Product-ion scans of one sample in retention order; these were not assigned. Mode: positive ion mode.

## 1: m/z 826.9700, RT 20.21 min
Masse 808.2348, Int. 10000 | Masse 791.1827, Int. 7599 | Masse 809.3491, Int. 6090 | Masse 772.4885, Int. 4645 | Masse 697.4719, Int. 4528 | Masse 780.0103, Int. 4239 | Masse 649.8182, Int. 4223 | Masse 763.3367, Int. 3066 | Masse 790.2432, Int. 2931 | Masse 680.3338, Int. 2438 | Masse 738.7915, Int. 2411 | Masse 782.6237, Int. 2193 | Masse 765.4092, Int. 2141 | Masse 476.0875, Int. 2009 | Masse 641.3850, Int. 1966 | Masse 780.9664, Int. 1950 | Masse 781.8013, Int. 1916 | Masse 557.3680, Int. 1858 | Masse 330.1811, Int. 1647 | Masse 685.0338, Int. 1646 | Masse 481.5673, Int. 1574 | Masse 699.5027, Int. 1571 | Masse 473.1534, Int. 1492 | Masse 337.3388, Int. 1448 | Masse 455.2240, Int. 1406 | Masse 357.1992, Int. 1323 | Masse 798.0589, Int. 1259 | Masse 534.8914, Int. 1220

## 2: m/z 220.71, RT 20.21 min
Masse 203.0404, Int. 10000 | Masse 201.9761, Int. 6748 | Masse 175.0883, Int. 2527 | Masse 161.0732, Int. 1619 | Masse 192.1208, Int. 1583 | Masse 118.9648, Int. 1577 | Masse 178.0639, Int. 1573 | Masse 163.1042, Int. 1527 | Masse 192.9394, Int. 1429 | Masse 204.0536, Int. 1417 | Masse 179.0477, Int. 1284 | Masse 176.0947, Int. 1126 | Masse 177.0481, Int. 1096 | Masse 165.0602, Int. 1068 | Masse 184.0575, Int. 999 | Masse 164.1358, Int. 837 | Masse 162.0316, Int. 581 | Masse 185.0504, Int. 573 | Masse 174.1797, Int. 572 | Masse 180.1403, Int. 539 | Masse 160.0484, Int. 515 | Masse 200.0212, Int. 490 | Masse 95.0386, Int. 421 | Masse 138.0574, Int. 374 | Masse 151.1128, Int. 367 | Masse 147.0882, Int. 360 | Masse 133.0129, Int. 356 | Masse 153.1574, Int. 329

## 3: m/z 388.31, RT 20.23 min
Masse 370.1977, Int. 10000 | Masse 352.2913, Int. 2996 | Masse 371.0103, Int. 1134 | Masse 344.3025, Int. 395 | Masse 360.2894, Int. 356 | Masse 343.0979, Int. 316 | Masse 339.1795, Int. 273 | Masse 342.2125, Int. 268 | Masse 290.0977, Int. 197 | Masse 242.9356, Int. 184 | Masse 328.0576, Int. 176 | Masse 351.7677, Int. 171 | Masse 314.2828, Int. 163 | Masse 347.1311, Int. 137 | Masse 306.0951, Int. 137 | Masse 361.1646, Int. 122 | Masse 353.1708, Int. 118 | Masse 255.1869, Int. 117 | Masse 286.3419, Int. 100

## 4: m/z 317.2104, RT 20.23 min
Masse 299.1331, Int. 10000 | Masse 271.1622, Int. 2123 | Masse 281.2487, Int. 1860 | Masse 257.1712, Int. 1083 | Masse 243.1241, Int. 832 | Masse 253.0715, Int. 818 | Masse 289.2272, Int. 707 | Masse 273.3082, Int. 676 | Masse 275.1554, Int. 663 | Masse 201.1936, Int. 622 | Masse 272.1107, Int. 448 | Masse 299.9716, Int. 423 | Masse 261.2277, Int. 410 | Masse 189.1929, Int. 379 | Masse 229.1070, Int. 376 | Masse 193.1537, Int. 353 | Masse 255.1070, Int. 352 | Masse 239.0775, Int. 325 | Masse 170.9678, Int. 295 | Masse 287.2264, Int. 287 | Masse 233.1738, Int. 265 | Masse 205.1790, Int. 258 | Masse 203.1919, Int. 251 | Masse 161.1559, Int. 247 | Masse 185.2034, Int. 247 | Masse 190.1578, Int. 241 | Masse 122.8635, Int. 236 | Masse 183.1584, Int. 222

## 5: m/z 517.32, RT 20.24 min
Masse 499.0915, Int. 10000 | Masse 389.2597, Int. 1891 | Masse 481.1891, Int. 1584 | Masse 473.2978, Int. 1102 | Masse 457.2816, Int. 1042 | Masse 455.2461, Int. 1028 | Masse 471.2077, Int. 963 | Masse 500.0408, Int. 855 | Masse 459.2011, Int. 484 | Masse 494.5402, Int. 448 | Masse 453.1597, Int. 444 | Masse 463.2324, Int. 435 | Masse 371.0709, Int. 409 | Masse 436.2928, Int. 399 | Masse 345.2661, Int. 380 | Masse 474.3661, Int. 377 | Masse 353.2683, Int. 371 | Masse 461.0018, Int. 334 | Masse 265.2423, Int. 332 | Masse 390.1899, Int. 332 | Masse 479.2697, Int. 329 | Masse 361.2677, Int. 327 | Masse 355.0399, Int. 322 | Masse 439.2172, Int. 312 | Masse 463.9709, Int. 290 | Masse 396.9012, Int. 277 | Masse 445.2087, Int. 269 | Masse 323.2523, Int. 266

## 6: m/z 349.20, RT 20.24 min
Masse 331.1252, Int. 10000 | Masse 303.1704, Int. 1948 | Masse 313.1927, Int. 1542 | Masse 289.1023, Int. 1293 | Masse 332.1024, Int. 943 | Masse 257.0824, Int. 904 | Masse 321.0385, Int. 575 | Masse 305.2131, Int. 565 | Masse 292.9991, Int. 463 | Masse 291.0868, Int. 460 | Masse 211.1733, Int. 451 | Masse 215.2336, Int. 424 | Masse 285.1949, Int. 403 | Masse 288.1361, Int. 392 | Masse 185.1132, Int. 368 | Masse 330.1731, Int. 355 | Masse 253.1066, Int. 353 | Masse 316.8483, Int. 347 | Masse 275.1021, Int. 324 | Masse 151.0254, Int. 320 | Masse 247.0764, Int. 312 | Masse 303.9883, Int. 311 | Masse 183.2107, Int. 257 | Masse 277.0247, Int. 257 | Masse 220.9931, Int. 254 | Masse 258.9088, Int. 247 | Masse 339.7379, Int. 242 | Masse 223.1581, Int. 231

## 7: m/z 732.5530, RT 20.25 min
Masse 714.0293, Int. 10000 | Masse 714.8252, Int. 7656 | Masse 688.3208, Int. 5430 | Masse 695.6238, Int. 4075 | Masse 696.2157, Int. 3899 | Masse 696.9255, Int. 2917 | Masse 651.7584, Int. 2617 | Masse 614.1217, Int. 2319 | Masse 660.2932, Int. 2256 | Masse 486.8922, Int. 2054 | Masse 697.5409, Int. 2032 | Masse 684.0609, Int. 1965 | Masse 604.1708, Int. 1897 | Masse 670.1530, Int. 1863 | Masse 655.2477, Int. 1848 | Masse 258.2712, Int. 1642 | Masse 477.4418, Int. 1633 | Masse 687.2556, Int. 1592 | Masse 675.1561, Int. 1536 | Masse 670.6773, Int. 1451 | Masse 485.2237, Int. 1387 | Masse 634.1558, Int. 1373 | Masse 569.2520, Int. 1312 | Masse 528.4359, Int. 1228 | Masse 673.3646, Int. 1062 | Masse 522.2352, Int. 1010 | Masse 472.1742, Int. 863 | Masse 562.9001, Int. 797

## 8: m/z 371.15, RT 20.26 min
Masse 339.0263, Int. 10000 | Masse 246.0693, Int. 8467 | Masse 353.0084, Int. 4402 | Masse 321.1024, Int. 1285 | Masse 245.0797, Int. 982 | Masse 352.1846, Int. 746 | Masse 335.2095, Int. 693 | Masse 325.2345, Int. 668 | Masse 244.2596, Int. 483 | Masse 247.1831, Int. 476 | Masse 327.2502, Int. 398 | Masse 293.1541, Int. 358 | Masse 311.1467, Int. 337 | Masse 357.0092, Int. 314 | Masse 191.1120, Int. 289 | Masse 326.1976, Int. 250 | Masse 299.2112, Int. 248 | Masse 297.2023, Int. 226 | Masse 354.1582, Int. 216 | Masse 309.3104, Int. 213 | Masse 329.2108, Int. 204 | Masse 334.0930, Int. 192 | Masse 249.2142, Int. 171 | Masse 289.2605, Int. 165 | Masse 199.2040, Int. 150 | Masse 291.1178, Int. 150 | Masse 214.2313, Int. 146 | Masse 264.9201, Int. 142

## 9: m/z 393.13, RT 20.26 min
Masse 375.1115, Int. 10000 | Masse 347.1869, Int. 1897 | Masse 374.2180, Int. 1796 | Masse 349.1020, Int. 1793 | Masse 268.1049, Int. 1531 | Masse 357.2043, Int. 1443 | Masse 365.0892, Int. 1199 | Masse 329.3101, Int. 745 | Masse 267.2015, Int. 673 | Masse 265.1440, Int. 646 | Masse 256.9818, Int. 568 | Masse 335.0297, Int. 491 | Masse 360.9820, Int. 439 | Masse 348.3375, Int. 438 | Masse 321.0867, Int. 406 | Masse 259.0138, Int. 404 | Masse 247.0088, Int. 400 | Masse 318.8783, Int. 379 | Masse 331.1479, Int. 378 | Masse 333.1066, Int. 338 | Masse 148.9134, Int. 310 | Masse 325.0490, Int. 301 | Masse 300.3239, Int. 262 | Masse 336.9297, Int. 252 | Masse 356.0803, Int. 251 | Masse 291.1443, Int. 249 | Masse 248.1729, Int. 236 | Masse 311.1226, Int. 234

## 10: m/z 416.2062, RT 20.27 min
Masse 398.0952, Int. 10000 | Masse 339.0427, Int. 4309 | Masse 371.2243, Int. 3987 | Masse 399.0142, Int. 3298 | Masse 357.3451, Int. 3005 | Masse 397.2744, Int. 2341 | Masse 370.1826, Int. 2206 | Masse 380.2071, Int. 2042 | Masse 352.2197, Int. 1580 | Masse 381.0720, Int. 1181 | Masse 246.1121, Int. 1129 | Masse 389.1797, Int. 1098 | Masse 372.3039, Int. 1078 | Masse 358.2867, Int. 959 | Masse 245.2397, Int. 906 | Masse 353.2546, Int. 861 | Masse 299.2107, Int. 820 | Masse 354.3715, Int. 681 | Masse 260.2809, Int. 577 | Masse 249.2466, Int. 513 | Masse 337.0377, Int. 508 | Masse 284.3178, Int. 494 | Masse 388.2563, Int. 490 | Masse 356.1931, Int. 488 | Masse 395.4005, Int. 445 | Masse 341.2526, Int. 443 | Masse 290.2101, Int. 443 | Masse 320.7010, Int. 432

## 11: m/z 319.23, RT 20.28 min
Masse 301.1350, Int. 10000 | Masse 283.1296, Int. 6221 | Masse 273.1421, Int. 3914 | Masse 255.1947, Int. 1190 | Masse 183.1039, Int. 1030 | Masse 235.2284, Int. 847 | Masse 259.0726, Int. 809 | Masse 241.1572, Int. 711 | Masse 291.1214, Int. 662 | Masse 265.2665, Int. 596 | Masse 181.0493, Int. 544 | Masse 199.1728, Int. 520 | Masse 247.2121, Int. 457 | Masse 302.1550, Int. 454 | Masse 263.1282, Int. 440 | Masse 219.1988, Int. 366 | Masse 213.2321, Int. 363 | Masse 209.1866, Int. 345 | Masse 189.2405, Int. 327 | Masse 227.1412, Int. 314 | Masse 191.1871, Int. 309 | Masse 245.1492, Int. 302 | Masse 243.0929, Int. 290 | Masse 145.0217, Int. 285 | Masse 233.0333, Int. 273 | Masse 231.2585, Int. 269 | Masse 261.3012, Int. 267 | Masse 187.0878, Int. 262

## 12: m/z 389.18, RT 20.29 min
Masse 371.2494, Int. 10000 | Masse 372.0936, Int. 4851 | Masse 370.2805, Int. 2646 | Masse 353.2150, Int. 1874 | Masse 343.1331, Int. 1281 | Masse 345.2292, Int. 1087 | Masse 329.0705, Int. 1042 | Masse 247.1268, Int. 712 | Masse 361.1193, Int. 619 | Masse 309.2306, Int. 478 | Masse 252.9961, Int. 467 | Masse 262.2488, Int. 446 | Masse 325.2091, Int. 414 | Masse 243.1398, Int. 412 | Masse 339.3246, Int. 411 | Masse 340.2013, Int. 398 | Masse 319.2455, Int. 368 | Masse 321.6960, Int. 366 | Masse 327.1531, Int. 354 | Masse 301.1754, Int. 340 | Masse 297.3288, Int. 331 | Masse 344.0132, Int. 327 | Masse 313.2342, Int. 316 | Masse 330.1751, Int. 305 | Masse 289.2276, Int. 300 | Masse 318.7321, Int. 299 | Masse 322.7086, Int. 291 | Masse 332.7581, Int. 285

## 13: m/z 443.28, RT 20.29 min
Masse 425.1883, Int. 10000 | Masse 315.1139, Int. 2031 | Masse 426.1360, Int. 1672 | Masse 407.2542, Int. 1323 | Masse 399.1293, Int. 1320 | Masse 397.0309, Int. 1284 | Masse 424.2520, Int. 1084 | Masse 389.1703, Int. 862 | Masse 361.1718, Int. 839 | Masse 298.2131, Int. 775 | Masse 297.1907, Int. 773 | Masse 316.3051, Int. 651 | Masse 416.1205, Int. 626 | Masse 343.1844, Int. 600 | Masse 363.0706, Int. 570 | Masse 279.3359, Int. 566 | Masse 255.0860, Int. 559 | Masse 379.2815, Int. 525 | Masse 398.3712, Int. 464 | Masse 331.3781, Int. 438 | Masse 381.0428, Int. 419 | Masse 415.2181, Int. 401 | Masse 355.2159, Int. 401 | Masse 382.8722, Int. 400 | Masse 337.3468, Int. 398 | Masse 347.1596, Int. 397 | Masse 369.2173, Int. 395 | Masse 406.2220, Int. 364

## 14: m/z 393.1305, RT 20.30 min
Masse 376.1234, Int. 10000 | Masse 375.1596, Int. 5396 | Masse 377.1283, Int. 3059 | Masse 349.0755, Int. 1554 | Masse 348.1096, Int. 1526 | Masse 268.9904, Int. 1412 | Masse 366.1322, Int. 1226 | Masse 268.1658, Int. 1159 | Masse 330.9955, Int. 1116 | Masse 358.9991, Int. 922 | Masse 358.0952, Int. 840 | Masse 335.0978, Int. 809 | Masse 357.2223, Int. 799 | Masse 322.8180, Int. 724 | Masse 337.1104, Int. 707 | Masse 365.3886, Int. 601 | Masse 334.2201, Int. 591 | Masse 350.1452, Int. 520 | Masse 379.1518, Int. 514 | Masse 219.1473, Int. 488 | Masse 267.1913, Int. 471 | Masse 302.0853, Int. 465 | Masse 259.2340, Int. 439 | Masse 356.2734, Int. 391 | Masse 355.1225, Int. 376 | Masse 225.0568, Int. 345 | Masse 347.0075, Int. 299 | Masse 305.2282, Int. 281

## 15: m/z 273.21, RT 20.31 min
Masse 255.0479, Int. 10000 | Masse 231.1541, Int. 2012 | Masse 245.1078, Int. 1647 | Masse 237.0849, Int. 1296 | Masse 213.2136, Int. 1136 | Masse 203.1420, Int. 1069 | Masse 227.1725, Int. 1049 | Masse 199.0250, Int. 939 | Masse 211.0726, Int. 833 | Masse 256.1305, Int. 821 | Masse 215.1972, Int. 785 | Masse 185.1163, Int. 709 | Masse 217.1170, Int. 654 | Masse 104.0304, Int. 595 | Masse 230.2136, Int. 581 | Masse 240.9211, Int. 505 | Masse 191.0599, Int. 470 | Masse 229.1989, Int. 426 | Masse 197.1235, Int. 396 | Masse 225.0016, Int. 360 | Masse 228.2049, Int. 338 | Masse 173.1320, Int. 327 | Masse 258.1384, Int. 318 | Masse 170.1041, Int. 300 | Masse 123.0708, Int. 298 | Masse 161.2024, Int. 292 | Masse 149.0616, Int. 291 | Masse 232.1347, Int. 289

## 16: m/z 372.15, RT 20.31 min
Masse 246.0603, Int. 10000 | Masse 340.1398, Int. 6685 | Masse 339.0819, Int. 5854 | Masse 247.1474, Int. 5591 | Masse 354.0862, Int. 2269 | Masse 353.1024, Int. 1932 | Masse 322.2100, Int. 1116 | Masse 245.1412, Int. 893 | Masse 321.1380, Int. 737 | Masse 335.3531, Int. 648 | Masse 355.0387, Int. 557 | Masse 313.1801, Int. 525 | Masse 327.2008, Int. 375 | Masse 357.9030, Int. 350 | Masse 357.0536, Int. 340 | Masse 214.1262, Int. 312 | Masse 312.1577, Int. 305 | Masse 326.2181, Int. 297 | Masse 309.2663, Int. 285 | Masse 310.9664, Int. 283 | Masse 248.0880, Int. 280 | Masse 336.1564, Int. 261 | Masse 213.0261, Int. 249 | Masse 328.3018, Int. 244 | Masse 325.1364, Int. 235 | Masse 191.1248, Int. 203 | Masse 329.2612, Int. 186 | Masse 296.2181, Int. 184

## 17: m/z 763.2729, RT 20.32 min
Masse 393.0729, Int. 10000 | Masse 745.2223, Int. 2976 | Masse 719.0969, Int. 1400 | Masse 727.2522, Int. 1086 | Masse 617.3555, Int. 723 | Masse 531.1238, Int. 542 | Masse 635.1016, Int. 457 | Masse 595.3651, Int. 421 | Masse 701.5351, Int. 374 | Masse 699.0973, Int. 356 | Masse 730.5532, Int. 352 | Masse 587.0406, Int. 336 | Masse 349.2044, Int. 316 | Masse 710.4086, Int. 304 | Masse 672.1426, Int. 261 | Masse 433.1031, Int. 245 | Masse 636.7095, Int. 243 | Masse 681.3894, Int. 243 | Masse 700.0857, Int. 237 | Masse 691.8012, Int. 237 | Masse 331.2758, Int. 235 | Masse 623.1807, Int. 234 | Masse 705.0271, Int. 210 | Masse 744.3473, Int. 209 | Masse 666.0486, Int. 207 | Masse 423.4189, Int. 198 | Masse 475.9275, Int. 194 | Masse 593.1833, Int. 191

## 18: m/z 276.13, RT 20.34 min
Masse 258.0949, Int. 10000 | Masse 234.1344, Int. 2664 | Masse 230.0757, Int. 2512 | Masse 259.0890, Int. 1877 | Masse 220.1538, Int. 1821 | Masse 231.8965, Int. 1671 | Masse 201.8734, Int. 1115 | Masse 176.0890, Int. 941 | Masse 248.2706, Int. 925 | Masse 216.0344, Int. 685 | Masse 156.1806, Int. 646 | Masse 205.9917, Int. 580 | Masse 262.0706, Int. 535 | Masse 223.1684, Int. 533 | Masse 217.2489, Int. 491 | Masse 257.2427, Int. 483 | Masse 163.1473, Int. 480 | Masse 243.9849, Int. 434 | Masse 231.0907, Int. 404 | Masse 149.0138, Int. 402 | Masse 229.1064, Int. 397 | Masse 241.0928, Int. 387 | Masse 203.1771, Int. 374 | Masse 198.8099, Int. 356 | Masse 164.1212, Int. 355 | Masse 131.0616, Int. 354 | Masse 173.0204, Int. 337 | Masse 192.1786, Int. 318

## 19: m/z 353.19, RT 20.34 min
Masse 335.1204, Int. 10000 | Masse 321.0758, Int. 3274 | Masse 317.1649, Int. 1903 | Masse 307.1457, Int. 1660 | Masse 293.1893, Int. 1552 | Masse 334.2381, Int. 1276 | Masse 299.2245, Int. 630 | Masse 257.0713, Int. 461 | Masse 239.1622, Int. 460 | Masse 277.0960, Int. 448 | Masse 336.0533, Int. 422 | Masse 325.1157, Int. 414 | Masse 279.1660, Int. 391 | Masse 308.0171, Int. 382 | Masse 253.0586, Int. 376 | Masse 309.2950, Int. 367 | Masse 311.2599, Int. 353 | Masse 224.8423, Int. 350 | Masse 303.2180, Int. 335 | Masse 295.2570, Int. 317 | Masse 217.0513, Int. 304 | Masse 291.2420, Int. 282 | Masse 275.1925, Int. 274 | Masse 251.0075, Int. 258 | Masse 278.2242, Int. 254 | Masse 207.1713, Int. 251 | Masse 323.1761, Int. 236 | Masse 284.0062, Int. 218

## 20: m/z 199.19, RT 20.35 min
Masse 180.9613, Int. 10000 | Masse 171.0433, Int. 3871 | Masse 183.9739, Int. 2786 | Masse 157.1058, Int. 2621 | Masse 108.0165, Int. 2326 | Masse 111.0570, Int. 1948 | Masse 80.9471, Int. 1829 | Masse 82.9353, Int. 1812 | Masse 155.0032, Int. 1558 | Masse 163.1306, Int. 1520 | Masse 97.9902, Int. 1268 | Masse 139.1849, Int. 1241 | Masse 106.9763, Int. 1187 | Masse 96.9172, Int. 1045 | Masse 164.1625, Int. 1025 | Masse 114.0600, Int. 971 | Masse 96.0828, Int. 953 | Masse 124.9810, Int. 862 | Masse 94.8860, Int. 835 | Masse 122.1387, Int. 792 | Masse 188.0654, Int. 790 | Masse 121.0581, Int. 734 | Masse 93.8761, Int. 732 | Masse 71.9153, Int. 687 | Masse 181.9677, Int. 626 | Masse 129.0727, Int. 617 | Masse 136.1695, Int. 610 | Masse 68.9815, Int. 559

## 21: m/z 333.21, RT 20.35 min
Masse 315.1176, Int. 10000 | Masse 287.2455, Int. 1440 | Masse 297.1486, Int. 1022 | Masse 269.1849, Int. 703 | Masse 273.1833, Int. 670 | Masse 301.1722, Int. 664 | Masse 277.0401, Int. 494 | Masse 316.1222, Int. 381 | Masse 271.2364, Int. 359 | Masse 231.2358, Int. 355 | Masse 289.1194, Int. 348 | Masse 305.1991, Int. 306 | Masse 259.1262, Int. 305 | Masse 206.2255, Int. 283 | Masse 191.0957, Int. 269 | Masse 221.0170, Int. 249 | Masse 201.0495, Int. 248 | Masse 205.1359, Int. 240 | Masse 209.0108, Int. 207 | Masse 290.1116, Int. 203 | Masse 193.0901, Int. 203 | Masse 147.1341, Int. 190 | Masse 249.1580, Int. 189 | Masse 291.0714, Int. 188 | Masse 233.1500, Int. 180 | Masse 197.1259, Int. 170 | Masse 214.8864, Int. 164 | Masse 245.2285, Int. 160

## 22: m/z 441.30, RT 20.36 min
Masse 423.1271, Int. 10000 | Masse 405.1383, Int. 2107 | Masse 397.2122, Int. 1071 | Masse 424.1292, Int. 1037 | Masse 313.1711, Int. 787 | Masse 315.1366, Int. 733 | Masse 377.3988, Int. 686 | Masse 384.9983, Int. 682 | Masse 394.9751, Int. 664 | Masse 381.1782, Int. 644 | Masse 399.3008, Int. 500 | Masse 426.2349, Int. 437 | Masse 353.1248, Int. 430 | Masse 314.0829, Int. 422 | Masse 406.0735, Int. 391 | Masse 297.1715, Int. 365 | Masse 395.9741, Int. 338 | Masse 217.1378, Int. 325 | Masse 369.1534, Int. 323 | Masse 413.1210, Int. 321 | Masse 339.2557, Int. 316 | Masse 299.2820, Int. 286 | Masse 394.2762, Int. 282 | Masse 266.8971, Int. 280 | Masse 379.2820, Int. 258 | Masse 335.2541, Int. 252 | Masse 387.2267, Int. 250 | Masse 359.2213, Int. 248

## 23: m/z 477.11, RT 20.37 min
Masse 459.0889, Int. 10000 | Masse 458.0821, Int. 4460 | Masse 441.1043, Int. 4109 | Masse 431.1023, Int. 2206 | Masse 413.2002, Int. 1716 | Masse 349.1783, Int. 1643 | Masse 440.1483, Int. 1498 | Masse 432.1814, Int. 1461 | Masse 433.2225, Int. 1193 | Masse 449.3258, Int. 1109 | Masse 414.1727, Int. 1060 | Masse 415.2673, Int. 972 | Masse 460.2021, Int. 927 | Masse 417.4340, Int. 839 | Masse 423.1133, Int. 771 | Masse 430.2054, Int. 654 | Masse 332.1678, Int. 587 | Masse 391.1995, Int. 573 | Masse 312.3172, Int. 570 | Masse 313.3402, Int. 560 | Masse 416.2466, Int. 548 | Masse 385.2609, Int. 501 | Masse 308.8084, Int. 464 | Masse 388.0265, Int. 460 | Masse 331.1440, Int. 432 | Masse 348.2394, Int. 420 | Masse 364.3105, Int. 386 | Masse 468.8615, Int. 379

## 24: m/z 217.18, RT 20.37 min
Masse 199.0314, Int. 10000 | Masse 189.0333, Int. 5923 | Masse 175.0851, Int. 4387 | Masse 170.9942, Int. 4197 | Masse 161.1733, Int. 3257 | Masse 147.1131, Int. 1722 | Masse 157.0359, Int. 1671 | Masse 173.0856, Int. 1384 | Masse 155.0356, Int. 1068 | Masse 187.1188, Int. 1041 | Masse 181.0132, Int. 1028 | Masse 201.9027, Int. 909 | Masse 175.9081, Int. 875 | Masse 173.9138, Int. 862 | Masse 199.9034, Int. 688 | Masse 108.9517, Int. 680 | Masse 159.0952, Int. 628 | Masse 149.1872, Int. 576 | Masse 135.0932, Int. 531 | Masse 72.9592, Int. 525 | Masse 158.0338, Int. 521 | Masse 95.0224, Int. 514 | Masse 185.0737, Int. 501 | Masse 205.8099, Int. 446 | Masse 123.1146, Int. 403 | Masse 140.1170, Int. 392 | Masse 131.0993, Int. 346 | Masse 133.1160, Int. 328

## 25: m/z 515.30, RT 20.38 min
Masse 497.1141, Int. 10000 | Masse 387.1687, Int. 3469 | Masse 479.2402, Int. 1965 | Masse 471.1862, Int. 1232 | Masse 455.1350, Int. 1193 | Masse 469.1542, Int. 1028 | Masse 369.1682, Int. 870 | Masse 498.1485, Int. 851 | Masse 465.0717, Int. 651 | Masse 457.3167, Int. 642 | Masse 321.1007, Int. 492 | Masse 506.3284, Int. 486 | Masse 482.9814, Int. 482 | Masse 461.2511, Int. 466 | Masse 470.1684, Int. 454 | Masse 441.1610, Int. 374 | Masse 283.2020, Int. 343 | Masse 189.1887, Int. 342 | Masse 433.2061, Int. 335 | Masse 391.2627, Int. 285 | Masse 231.1801, Int. 282 | Masse 415.2225, Int. 282 | Masse 324.0794, Int. 280 | Masse 480.1340, Int. 275 | Masse 401.1293, Int. 263 | Masse 271.2371, Int. 260 | Masse 472.3790, Int. 254 | Masse 443.2191, Int. 248

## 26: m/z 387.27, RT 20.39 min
Masse 369.1685, Int. 10000 | Masse 351.0952, Int. 1766 | Masse 370.2432, Int. 1510 | Masse 341.1141, Int. 1087 | Masse 343.2812, Int. 796 | Masse 259.2891, Int. 679 | Masse 331.0872, Int. 647 | Masse 329.2509, Int. 620 | Masse 325.3419, Int. 611 | Masse 251.2882, Int. 548 | Masse 327.0432, Int. 520 | Masse 297.3227, Int. 483 | Masse 358.9864, Int. 457 | Masse 241.2329, Int. 456 | Masse 313.2758, Int. 454 | Masse 341.8899, Int. 393 | Masse 355.1529, Int. 356 | Masse 369.7125, Int. 319 | Masse 306.1438, Int. 317 | Masse 307.3027, Int. 312 | Masse 217.1593, Int. 311 | Masse 247.1688, Int. 310 | Masse 271.1690, Int. 306 | Masse 357.4396, Int. 298 | Masse 315.3085, Int. 296 | Masse 303.2354, Int. 292 | Masse 260.1169, Int. 287 | Masse 202.2287, Int. 282

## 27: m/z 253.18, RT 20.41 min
Masse 235.0723, Int. 10000 | Masse 123.0761, Int. 1267 | Masse 197.0554, Int. 1261 | Masse 207.1523, Int. 1210 | Masse 225.0287, Int. 1089 | Masse 211.1310, Int. 773 | Masse 216.9765, Int. 733 | Masse 193.1688, Int. 721 | Masse 220.9907, Int. 662 | Masse 195.0879, Int. 623 | Masse 169.0618, Int. 618 | Masse 198.9676, Int. 547 | Masse 188.9987, Int. 463 | Masse 209.0960, Int. 448 | Masse 210.2452, Int. 444 | Masse 236.0385, Int. 414 | Masse 191.2285, Int. 342 | Masse 178.9702, Int. 339 | Masse 151.1830, Int. 333 | Masse 207.9598, Int. 302 | Masse 175.1095, Int. 299 | Masse 232.8203, Int. 265 | Masse 126.0211, Int. 260 | Masse 205.1623, Int. 252 | Masse 139.0053, Int. 240 | Masse 156.9887, Int. 234 | Masse 202.9816, Int. 220 | Masse 177.2277, Int. 209

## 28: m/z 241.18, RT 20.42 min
Masse 222.8875, Int. 10000 | Masse 205.0850, Int. 1207 | Masse 177.1205, Int. 1069 | Masse 199.0877, Int. 980 | Masse 195.1482, Int. 845 | Masse 213.0760, Int. 813 | Masse 126.9964, Int. 504 | Masse 226.1348, Int. 364 | Masse 197.0748, Int. 363 | Masse 181.1898, Int. 359 | Masse 159.1109, Int. 326 | Masse 223.9931, Int. 302 | Masse 187.2410, Int. 282 | Masse 97.0023, Int. 247 | Masse 200.1046, Int. 234 | Masse 208.9340, Int. 209 | Masse 178.9780, Int. 167 | Masse 183.0225, Int. 166 | Masse 220.1540, Int. 160 | Masse 211.1373, Int. 149 | Masse 171.1527, Int. 145 | Masse 196.0637, Int. 126 | Masse 163.0721, Int. 126 | Masse 153.0387, Int. 115 | Masse 140.8862, Int. 107 | Masse 182.0001, Int. 104

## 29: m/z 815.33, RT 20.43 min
Masse 453.2443, Int. 10000 | Masse 471.3628, Int. 9353 | Masse 557.2816, Int. 7924 | Masse 687.3740, Int. 7586 | Masse 539.2560, Int. 7083 | Masse 711.1881, Int. 6332 | Masse 625.3539, Int. 5281 | Masse 367.2796, Int. 5276 | Masse 797.2213, Int. 5070 | Masse 643.2112, Int. 4783 | Masse 729.4363, Int. 3930 | Masse 505.4002, Int. 1670 | Masse 796.6073, Int. 1568 | Masse 771.4752, Int. 1488 | Masse 480.8139, Int. 1290 | Masse 779.0765, Int. 1167 | Masse 657.1962, Int. 1154 | Masse 531.1536, Int. 1142 | Masse 605.3829, Int. 1002 | Masse 753.3196, Int. 941 | Masse 694.6414, Int. 862 | Masse 679.0680, Int. 849 | Masse 559.2681, Int. 774 | Masse 789.7943, Int. 769 | Masse 352.2705, Int. 753 | Masse 725.1408, Int. 741 | Masse 782.9528, Int. 704 | Masse 529.2244, Int. 689

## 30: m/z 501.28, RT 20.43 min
Masse 483.1799, Int. 10000 | Masse 465.2674, Int. 1765 | Masse 373.2477, Int. 1125 | Masse 457.3990, Int. 805 | Masse 447.2617, Int. 776 | Masse 455.0894, Int. 756 | Masse 439.3055, Int. 707 | Masse 464.7299, Int. 652 | Masse 413.3909, Int. 565 | Masse 355.0650, Int. 531 | Masse 441.1068, Int. 515 | Masse 374.3682, Int. 471 | Masse 345.1890, Int. 461 | Masse 482.0446, Int. 417 | Masse 472.8391, Int. 392 | Masse 483.8139, Int. 387 | Masse 458.5140, Int. 370 | Masse 300.9879, Int. 340 | Masse 426.9667, Int. 338 | Masse 478.6926, Int. 335 | Masse 484.3518, Int. 332 | Masse 401.2607, Int. 324 | Masse 456.2579, Int. 318 | Masse 394.8925, Int. 264 | Masse 357.1837, Int. 251 | Masse 331.1072, Int. 247 | Masse 350.1539, Int. 242 | Masse 343.1501, Int. 230

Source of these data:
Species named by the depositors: Coral reef sea water
Acquired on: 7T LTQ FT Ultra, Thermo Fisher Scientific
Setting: near-shore hard bottom reef
Method: reverse phase LC, positive ESI, FT-ICR
Material: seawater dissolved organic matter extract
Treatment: off reef seawater
Project: MetaboLights MTBLS281 - GNPS Sponge exhalent seawater contains a unique chemical profile of dissolved organic matter
